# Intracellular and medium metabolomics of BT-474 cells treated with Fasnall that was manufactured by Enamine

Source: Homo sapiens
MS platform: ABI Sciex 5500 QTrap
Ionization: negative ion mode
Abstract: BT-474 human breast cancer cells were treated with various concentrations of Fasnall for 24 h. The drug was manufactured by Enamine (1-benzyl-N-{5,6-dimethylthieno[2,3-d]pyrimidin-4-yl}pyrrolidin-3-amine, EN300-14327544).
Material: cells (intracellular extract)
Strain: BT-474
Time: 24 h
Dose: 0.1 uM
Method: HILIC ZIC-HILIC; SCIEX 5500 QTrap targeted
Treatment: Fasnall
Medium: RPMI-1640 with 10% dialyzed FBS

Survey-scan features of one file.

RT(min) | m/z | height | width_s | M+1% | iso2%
0.74 | 253.217 | 1.6e3 | 3 | - | -
0.86 | 253.217 | 2.1e3 | 4 | - | -
1.47 | 269.249 | 2.3e4 | 20 | - | -
1.53 | 255.230 | 5.6e5 | 20 | - | -
1.57 | 253.217 | 1.0e5 | 24 | - | -
1.58 | 227.202 | 3.8e4 | 20 | - | -
1.60 | 78.960 | 1.5e4 | 6 | - | -
1.62 | 78.960 | 2.1e4 | 5 | - | -
1.62 | 78.960 | 1.4e4 | 6 | - | -
1.63 | 93.035 | 1.9e5 | 5 | - | -
1.63 | 195.045 | 1.2e5 | 4 | - | -
1.72 | 88.052 | 8.5e4 | 12 | - | -
2.23 | 78.960 | 3.9e2 | 4 | - | -
2.74 | 93.035 | 1.1e6 | 4 | - | -
2.74 | 195.045 | 7.7e5 | 4 | - | -
2.78 | 88.052 | 2.8e6 | 4 | - | -
2.78 | 59.014 | 8.5e5 | 120 | - | -
2.78 | 73.030 | 7.7e5 | 4 | - | -
2.78 | 78.960 | 3.5e4 | 6 | - | -
2.78 | 78.960 | 3.3e4 | 6 | - | -
2.80 | 78.960 | 2.9e4 | 8 | - | -
2.94 | 71.014 | 4.0e5 | 15 | - | -
2.94 | 87.009 | 2.7e5 | 15 | - | -
3.65 | 78.960 | 1.5e3 | 4 | - | -
3.72 | 78.960 | 9.3e2 | 8 | - | -
3.76 | 78.960 | 1.2e3 | 8 | - | -
3.78 | 44.998 | 7.4e5 | 121 | - | -
3.83 | 147.045 | 7.3e5 | 18 | - | -
3.97 | 78.960 | 6.2e2 | 9 | - | -
4.02 | 78.960 | 7.0e2 | 5 | - | -
4.09 | 78.960 | 1.0e3 | 4 | - | -
4.16 | 78.960 | 3.9e2 | 4 | - | -
4.19 | 87.009 | 6.5e2 | 9 | - | -
4.24 | 78.960 | 4.6e2 | 4 | - | -
4.30 | 78.960 | 2.2e3 | 6 | - | -
4.30 | 408.011 | 9.2e2 | 2 | - | -
4.31 | 78.960 | 2.3e3 | 3 | - | -
4.35 | 408.011 | 1.6e3 | 6 | - | -
4.45 | 408.011 | 2.0e3 | 3 | - | -
4.45 | 78.960 | 4.6e2 | 6 | - | -
4.50 | 78.960 | 2.0e4 | 3 | - | -
4.55 | 408.011 | 2.6e3 | 6 | - | -
4.63 | 408.011 | 2.7e3 | 19 | - | -
4.66 | 408.011 | 1.9e4 | 3 | - | -
4.69 | 78.960 | 5.3e4 | 12 | - | -
4.72 | 408.011 | 2.2e4 | 3 | - | -
4.82 | 408.011 | 7.6e3 | 5 | - | -
4.84 | 408.011 | 6.4e3 | 3 | - | -
4.89 | 78.960 | 2.9e5 | 4 | - | -
4.91 | 408.011 | 3.3e4 | 7 | - | -
4.93 | 78.960 | 4.0e5 | 4 | - | -
4.99 | 78.960 | 4.6e5 | 5 | - | -
4.99 | 408.011 | 3.4e4 | 5 | - | -
5.02 | 78.960 | 3.4e5 | 4 | - | -
5.03 | 408.011 | 2.1e4 | 4 | - | -
5.05 | 78.960 | 2.0e5 | 4 | - | -
5.06 | 408.011 | 1.1e4 | 6 | - | -
5.11 | 408.011 | 4.3e3 | 4 | - | -
5.15 | 78.960 | 1.9e4 | 3 | - | -
5.16 | 408.011 | 2.1e3 | 7 | - | -
5.25 | 87.009 | 1.9e5 | 20 | - | -
5.38 | 78.960 | 1.3e4 | 3 | - | -
5.40 | 408.011 | 7.9e3 | 3 | - | -
5.41 | 78.960 | 2.2e4 | 4 | - | -
5.45 | 78.960 | 5.1e4 | 3 | - | -
5.47 | 78.960 | 6.4e4 | 4 | - | -
5.48 | 78.960 | 9.0e4 | 4 | - | -
5.50 | 408.011 | 5.7e4 | 4 | - | -
5.52 | 79.957 | 1.0e3 | 10 | - | -
5.54 | 78.960 | 2.5e5 | 4 | - | -
5.59 | 408.011 | 1.2e5 | 4 | - | -
5.61 | 78.960 | 2.7e5 | 7 | - | -
5.61 | 408.011 | 9.9e4 | 9 | - | -
5.65 | 78.960 | 2.8e5 | 13 | - | -
5.65 | 99.009 | 1.3e3 | 5 | - | -
5.72 | 78.960 | 5.3e4 | 3 | - | -
5.75 | 78.960 | 3.9e4 | 4 | - | -
5.77 | 78.960 | 2.2e4 | 3 | - | -
5.77 | 408.011 | 9.7e3 | 4 | - | -
5.79 | 408.011 | 8.0e3 | 4 | - | -
5.81 | 78.960 | 1.2e4 | 4 | - | -
5.86 | 78.960 | 1.1e4 | 4 | - | -
5.88 | 120.012 | 4.3e4 | 16 | - | -
5.91 | 78.960 | 6.2e3 | 4 | - | -
5.95 | 78.960 | 6.8e3 | 6 | - | -
5.95 | 78.960 | 2.6e3 | 6 | - | -
6.09 | 272.900 | 9.6e5 | 11 | - | -
6.11 | 408.011 | 1.3e4 | 4 | - | -
6.13 | 78.960 | 7.6e4 | 9 | - | -
6.15 | 408.011 | 1.1e4 | 5 | - | -
6.17 | 88.040 | 9.7e5 | 6 | - | -
6.17 | 78.960 | 9.1e4 | 6 | - | -
6.17 | 408.011 | 1.1e4 | 6 | - | -
6.19 | 78.960 | 3.4e4 | 5 | - | -
6.23 | 88.040 | 4.9e6 | 9 | - | -
6.23 | 87.009 | 4.6e4 | 13 | - | -
6.26 | 408.011 | 4.6e4 | 5 | - | -
6.28 | 408.011 | 6.9e4 | 6 | - | -
6.32 | 78.960 | 3.2e5 | 5 | - | -
6.34 | 88.040 | 4.8e6 | 8 | - | -
